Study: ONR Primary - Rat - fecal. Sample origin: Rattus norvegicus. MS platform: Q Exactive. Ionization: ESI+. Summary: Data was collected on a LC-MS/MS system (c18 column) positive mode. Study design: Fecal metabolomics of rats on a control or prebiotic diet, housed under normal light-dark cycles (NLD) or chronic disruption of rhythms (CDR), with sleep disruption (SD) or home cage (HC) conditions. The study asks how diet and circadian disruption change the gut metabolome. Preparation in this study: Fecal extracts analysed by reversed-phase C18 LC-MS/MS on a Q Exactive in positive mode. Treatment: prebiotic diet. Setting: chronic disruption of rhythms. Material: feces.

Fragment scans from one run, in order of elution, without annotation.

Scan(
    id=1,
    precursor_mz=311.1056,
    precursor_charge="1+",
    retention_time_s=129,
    peaks=[(55.0547, 8), (100.9371, 2), (101.0600, 4), (211.0531, 29), (311.1066, 100)]
)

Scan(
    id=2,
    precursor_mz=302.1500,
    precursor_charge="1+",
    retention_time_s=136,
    peaks=[(50.0234, 5), (63.9546, 5), (72.0811, 100), (84.0808, 13), (86.0966, 34), (130.0865, 29), (132.0765, 8), (132.1018, 26), (143.1178, 69), (160.8329, 6), (171.1130, 64), (203.1391, 32), (302.1463, 99)]
)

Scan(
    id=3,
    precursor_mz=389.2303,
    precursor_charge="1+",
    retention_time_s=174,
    peaks=[(86.0965, 10), (132.1119, 7), (203.0846, 7), (230.1305, 7), (293.3011, 7), (389.2330, 100)]
)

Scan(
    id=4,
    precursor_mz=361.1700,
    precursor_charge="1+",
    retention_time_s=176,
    peaks=[(58.9152, 5), (72.0090, 5), (93.0691, 4), (115.0574, 6), (125.0955, 6), (139.0577, 6), (148.0732, 34), (161.8212, 5), (233.1269, 8), (361.1733, 100)]
)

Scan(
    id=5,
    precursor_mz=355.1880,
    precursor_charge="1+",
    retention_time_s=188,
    peaks=[(55.0548, 4), (70.0654, 2), (72.0808, 2), (83.0858, 5), (84.0809, 3), (95.0856, 3), (116.0704, 3), (126.0913, 11), (136.0761, 2), (138.0548, 2), (170.0814, 3), (180.0658, 3), (196.0969, 100), (197.1002, 2), (198.0764, 14), (212.0915, 4), (218.8159, 2), (237.1610, 4), (269.9478, 2)]
)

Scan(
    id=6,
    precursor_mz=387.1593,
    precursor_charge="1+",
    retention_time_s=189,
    peaks=[(63.9862, 1), (124.0759, 2), (126.0915, 2), (138.0916, 7), (166.0865, 11), (168.1027, 2), (180.1020, 100), (181.1049, 6), (244.1052, 6), (245.1633, 5), (262.0743, 5), (272.1000, 2), (290.1114, 6), (305.1847, 11), (361.7726, 2)]
)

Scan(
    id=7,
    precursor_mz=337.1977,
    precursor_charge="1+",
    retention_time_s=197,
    peaks=[(81.0702, 6), (93.8974, 4), (95.0852, 6), (119.0856, 5), (124.0756, 5), (126.0913, 8), (145.1010, 6), (166.0871, 5), (291.1729, 5), (319.1539, 6), (319.1903, 9), (337.1999, 100)]
)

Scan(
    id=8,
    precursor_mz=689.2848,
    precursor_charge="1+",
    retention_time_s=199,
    peaks=[(51.8998, 4), (66.9612, 5), (83.0859, 7), (93.8728, 5), (99.9943, 6), (129.1396, 5), (143.0846, 5), (180.1020, 20), (213.1228, 6), (287.1397, 6), (299.1390, 6), (343.1656, 49), (344.1729, 100), (466.2334, 12), (591.3200, 46), (618.1124, 7)]
)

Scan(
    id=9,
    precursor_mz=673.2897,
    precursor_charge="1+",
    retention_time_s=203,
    peaks=[(55.0547, 2), (83.0856, 3), (126.0912, 3), (164.0710, 1), (180.1018, 3), (271.1442, 4), (285.1594, 7), (325.1562, 2), (343.1654, 39), (344.1731, 100), (345.1765, 12), (469.2561, 4), (548.2068, 2), (673.2894, 8)]
)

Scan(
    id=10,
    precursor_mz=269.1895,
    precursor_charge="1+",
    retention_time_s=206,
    peaks=[(50.8948, 6), (67.0458, 4), (70.0653, 5), (81.0702, 6), (86.9212, 5), (91.9122, 6), (93.0697, 9), (95.0856, 11), (105.0701, 5), (109.1011, 11), (119.0854, 5), (131.0856, 9), (133.1012, 5), (143.0854, 9), (145.1014, 13), (157.1011, 7), (169.1014, 6), (173.0958, 7), (183.0278, 7), (195.1192, 7), (209.1327, 13), (210.9650, 5), (211.1487, 6), (225.1628, 6), (227.1438, 6), (251.1802, 7), (269.1899, 100)]
)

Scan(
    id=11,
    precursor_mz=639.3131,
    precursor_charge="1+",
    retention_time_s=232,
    peaks=[(91.9146, 2), (131.8268, 1), (212.0660, 48), (213.0700, 4), (224.0660, 87), (225.0705, 3), (272.9687, 2), (337.1508, 6), (345.1553, 100), (346.1590, 7), (360.1496, 2), (389.1449, 57), (390.1494, 6), (470.2391, 19), (514.2288, 39), (515.2342, 3), (639.3167, 10)]
)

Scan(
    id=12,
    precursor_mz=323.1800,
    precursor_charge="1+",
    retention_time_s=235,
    peaks=[(81.0703, 14), (81.9427, 7), (83.0855, 6), (85.0148, 7), (91.9120, 10), (93.0701, 15), (95.0857, 9), (99.0803, 7), (105.0698, 12), (107.0858, 10), (119.0854, 9), (123.0440, 11), (123.1165, 9), (131.0859, 9), (133.1016, 8), (145.1014, 10), (155.0703, 13), (157.1014, 11), (159.1172, 14), (174.1362, 8), (305.1717, 9), (323.1813, 100)]
)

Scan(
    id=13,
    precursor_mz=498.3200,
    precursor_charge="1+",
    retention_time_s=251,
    peaks=[(75.0266, 100), (81.0704, 4), (85.0650, 5), (91.9106, 4), (92.0529, 27), (95.0856, 5), (107.0864, 3), (109.1010, 4), (121.1013, 4), (126.0221, 6), (131.0862, 4), (138.9660, 3), (157.1013, 4), (159.1174, 5), (171.1174, 3), (173.1335, 4), (174.0950, 7), (199.1491, 4), (209.1327, 22), (211.1487, 3), (223.1478, 3), (227.1435, 12), (235.1475, 4), (253.1581, 4), (267.1767, 4), (317.2266, 13), (319.2418, 4), (335.2373, 38), (353.2509, 4), (391.2647, 5), (409.2754, 14), (426.2819, 21), (427.2841, 13), (444.2950, 17), (445.2973, 12), (455.2822, 9)]
)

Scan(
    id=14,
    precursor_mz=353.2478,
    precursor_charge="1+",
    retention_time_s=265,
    peaks=[(81.0703, 9), (93.0700, 6), (95.0857, 11), (105.0701, 7), (107.0857, 8), (109.1014, 7), (121.1015, 9), (131.0858, 7), (133.1012, 6), (143.0857, 7), (145.1011, 9), (155.0857, 7), (157.1015, 25), (159.1173, 22), (169.1013, 7), (171.1174, 11), (173.1333, 6), (183.1169, 8), (185.1332, 8), (197.1326, 8), (199.1485, 7), (209.1335, 7), (211.1485, 15), (213.1641, 6), (223.1483, 5), (225.1641, 11), (227.1437, 3), (235.1485, 13), (239.1799, 6), (252.1864, 6), (253.1943, 5), (271.1703, 7), (311.2009, 3), (317.2263, 9), (335.2378, 25), (353.2504, 100)]
)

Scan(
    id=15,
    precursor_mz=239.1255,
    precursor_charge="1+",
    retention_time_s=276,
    peaks=[(89.0601, 5), (95.0858, 9), (136.8991, 7), (146.8942, 6), (163.8446, 6), (169.1002, 8), (182.1042, 7), (183.1167, 8), (195.1146, 8), (195.7670, 6), (197.0934, 6), (211.1477, 8), (224.1533, 8), (239.1257, 100)]
)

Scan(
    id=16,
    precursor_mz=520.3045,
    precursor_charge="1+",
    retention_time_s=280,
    peaks=[(91.9129, 7), (95.0861, 6), (97.9249, 5), (109.1015, 5), (299.7414, 5), (422.7983, 5), (453.2592, 8), (482.8295, 5), (520.3057, 100)]
)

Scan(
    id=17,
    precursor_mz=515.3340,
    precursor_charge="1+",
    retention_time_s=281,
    peaks=[(110.1013, 13), (251.1815, 12), (384.3133, 12), (497.2832, 100)]
)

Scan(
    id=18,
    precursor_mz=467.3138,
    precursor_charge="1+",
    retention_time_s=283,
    peaks=[(77.0745, 4), (81.0702, 5), (85.0655, 4), (95.0854, 6), (101.0237, 5), (107.0857, 4), (109.1017, 6), (121.1018, 4), (123.1171, 5), (133.1013, 7), (135.9314, 4), (141.1497, 4), (149.1322, 5), (159.1167, 6), (161.1331, 5), (172.8720, 4), (189.9899, 4), (302.0834, 5), (331.2258, 10), (467.3177, 100)]
)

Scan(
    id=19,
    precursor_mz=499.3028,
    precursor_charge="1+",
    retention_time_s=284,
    peaks=[(51.9431, 5), (90.9768, 24), (182.8215, 6), (185.1316, 6), (419.9841, 5), (499.3004, 100)]
)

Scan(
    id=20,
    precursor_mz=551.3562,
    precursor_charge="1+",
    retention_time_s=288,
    peaks=[(54.0827, 2), (83.0856, 3), (126.0915, 4), (134.0966, 100), (180.1023, 82), (181.1068, 4), (214.8427, 2), (259.1809, 21), (305.1847, 3), (311.1679, 3), (523.0934, 3)]
)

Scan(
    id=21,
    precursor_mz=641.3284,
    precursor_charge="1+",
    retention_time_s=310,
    peaks=[(202.0833, 2), (212.0661, 36), (213.0692, 2), (224.0662, 100), (225.0698, 6), (315.1678, 20), (316.1692, 1), (337.1502, 65), (338.1537, 5), (349.1503, 10), (641.3271, 2)]
)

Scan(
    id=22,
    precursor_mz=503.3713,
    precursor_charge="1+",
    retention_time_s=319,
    peaks=[(69.0703, 13), (110.0113, 13), (155.1670, 15), (313.9300, 14), (353.8137, 15), (435.2505, 100), (436.2528, 28), (458.9817, 16), (490.1021, 16)]
)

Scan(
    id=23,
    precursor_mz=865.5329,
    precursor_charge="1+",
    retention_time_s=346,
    peaks=[(78.1022, 3), (80.9481, 100), (82.9453, 16), (91.9113, 6), (374.4269, 3), (425.3039, 4), (437.2641, 14), (470.3238, 4), (473.2397, 37), (474.2422, 4)]
)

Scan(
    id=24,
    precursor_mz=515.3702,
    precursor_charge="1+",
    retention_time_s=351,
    peaks=[(122.0705, 3), (135.0256, 3), (274.9561, 3), (363.2509, 12), (515.3776, 100)]
)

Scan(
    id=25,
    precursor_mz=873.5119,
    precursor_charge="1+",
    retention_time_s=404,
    peaks=[(91.9134, 3), (198.9649, 18), (242.9550, 11), (311.0904, 13), (355.0810, 13), (428.7406, 3), (467.2043, 100), (467.3125, 9), (468.2055, 6), (831.7903, 4)]
)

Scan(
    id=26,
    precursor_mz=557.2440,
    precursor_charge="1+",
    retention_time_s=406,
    peaks=[(75.0392, 6), (86.1230, 5), (89.0598, 7), (90.9768, 47), (116.0323, 7), (158.9647, 8), (194.0424, 7), (205.0760, 8), (343.9882, 8), (421.2693, 100), (489.2559, 34)]
)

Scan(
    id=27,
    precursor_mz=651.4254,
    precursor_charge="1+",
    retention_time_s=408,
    peaks=[(149.0962, 100), (153.8044, 3), (171.1016, 3), (177.2143, 3), (245.1536, 25), (263.1635, 12), (277.7450, 3), (334.4052, 3), (351.8195, 3), (383.3070, 4), (389.2708, 5)]
)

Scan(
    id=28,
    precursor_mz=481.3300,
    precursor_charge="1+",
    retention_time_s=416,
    peaks=[(53.9988, 2), (56.9987, 2), (237.2854, 3), (298.7435, 3), (345.2378, 100), (346.2431, 15), (441.3351, 68), (481.3235, 46)]
)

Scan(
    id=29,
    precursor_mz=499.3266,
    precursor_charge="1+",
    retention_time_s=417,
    peaks=[(65.0702, 100)]
)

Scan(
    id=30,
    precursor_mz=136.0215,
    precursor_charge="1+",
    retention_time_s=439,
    peaks=[(67.9614, 2), (70.9423, 3), (79.0700, 2), (83.0372, 3), (95.0855, 2), (99.9440, 2), (107.0856, 3), (136.0216, 100)]
)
